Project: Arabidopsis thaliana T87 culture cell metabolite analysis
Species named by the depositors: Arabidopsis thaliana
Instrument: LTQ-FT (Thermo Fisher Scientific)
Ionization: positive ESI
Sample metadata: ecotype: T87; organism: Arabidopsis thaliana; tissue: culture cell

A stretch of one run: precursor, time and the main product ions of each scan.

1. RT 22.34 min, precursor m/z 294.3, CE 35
173.0 3
249.1 100
250.2 9

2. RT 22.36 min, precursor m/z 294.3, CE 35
173.0 3
249.0 100
250.1 9

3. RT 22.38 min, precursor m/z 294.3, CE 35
173.0 2
249.0 100
250.1 10

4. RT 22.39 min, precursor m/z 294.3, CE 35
173.1 2
249.1 100
250.2 11

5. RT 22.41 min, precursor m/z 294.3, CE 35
249.0 100
250.1 8

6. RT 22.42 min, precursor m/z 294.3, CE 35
173.1 3
249.0 100
250.1 9

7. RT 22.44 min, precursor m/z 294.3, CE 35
173.1 3
249.1 100
250.1 10

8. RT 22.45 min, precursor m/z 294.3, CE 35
173.2 2
249.0 100
250.1 11

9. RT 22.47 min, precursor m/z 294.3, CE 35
249.0 100
250.1 9

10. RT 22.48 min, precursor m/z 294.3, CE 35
173.1 2
249.0 100
250.1 10

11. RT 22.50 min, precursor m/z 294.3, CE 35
173.0 2
249.0 100
250.1 10

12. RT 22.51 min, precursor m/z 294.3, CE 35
173.0 3
249.0 100
250.0 10

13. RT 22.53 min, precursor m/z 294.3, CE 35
249.0 100
250.0 11

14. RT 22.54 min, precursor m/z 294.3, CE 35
173.0 3
249.0 100
250.1 10

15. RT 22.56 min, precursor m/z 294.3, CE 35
173.1 3
249.0 100
250.0 10

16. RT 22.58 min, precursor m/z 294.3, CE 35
173.1 3
249.1 100
250.1 10

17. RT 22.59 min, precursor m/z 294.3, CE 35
173.1 2
249.1 100
250.2 8

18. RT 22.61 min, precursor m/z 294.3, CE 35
173.1 3
249.1 100
250.2 9

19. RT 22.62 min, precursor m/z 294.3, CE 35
249.0 100
250.1 10

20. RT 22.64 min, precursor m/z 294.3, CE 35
173.0 2
249.0 100
250.1 9

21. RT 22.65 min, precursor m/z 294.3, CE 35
173.1 2
249.1 100
250.2 9

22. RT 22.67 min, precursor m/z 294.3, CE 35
173.0 3
249.0 100
250.2 9

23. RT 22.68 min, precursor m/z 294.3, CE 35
173.1 3
249.1 100
250.0 11

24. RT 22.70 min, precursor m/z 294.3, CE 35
249.0 100
250.0 10

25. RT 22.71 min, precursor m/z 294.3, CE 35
173.0 3
249.0 100
250.1 8

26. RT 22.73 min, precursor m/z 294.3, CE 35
173.1 2
249.0 100
250.0 10

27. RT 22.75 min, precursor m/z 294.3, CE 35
173.0 2
249.1 100
250.1 9

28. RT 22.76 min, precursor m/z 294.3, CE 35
173.0 2
249.0 100
250.1 8

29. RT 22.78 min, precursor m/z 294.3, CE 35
249.1 100
250.0 10

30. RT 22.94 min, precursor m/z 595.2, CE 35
287.1 27
288.2 2
433.0 100
434.1 7

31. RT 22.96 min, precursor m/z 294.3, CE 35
173.0 2
249.0 100
250.1 13

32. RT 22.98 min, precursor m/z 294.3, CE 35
173.0 2
249.0 100
250.0 8

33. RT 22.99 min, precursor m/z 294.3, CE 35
249.0 100
250.2 10

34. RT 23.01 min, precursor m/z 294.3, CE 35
173.0 2
249.0 100
250.0 10

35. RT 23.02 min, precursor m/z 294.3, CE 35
173.1 3
249.0 100
250.1 11

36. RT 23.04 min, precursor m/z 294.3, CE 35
173.1 3
249.1 100
250.0 10

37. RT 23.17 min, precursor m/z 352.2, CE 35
104.9 6
230.9 9
248.9 100
250.0 7
266.8 4
284.0 11
299.1 3

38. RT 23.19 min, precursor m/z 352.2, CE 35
105.0 6
230.9 8
248.9 100
249.9 7
266.1 2
266.9 2
284.1 9
299.1 2

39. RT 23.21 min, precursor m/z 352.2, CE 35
105.0 6
230.8 10
248.9 100
250.0 8
266.8 2
284.1 10
299.1 3

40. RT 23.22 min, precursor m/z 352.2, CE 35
105.0 6
230.9 9
248.9 100
250.0 8
266.1 2
266.8 3
284.0 12
299.0 3
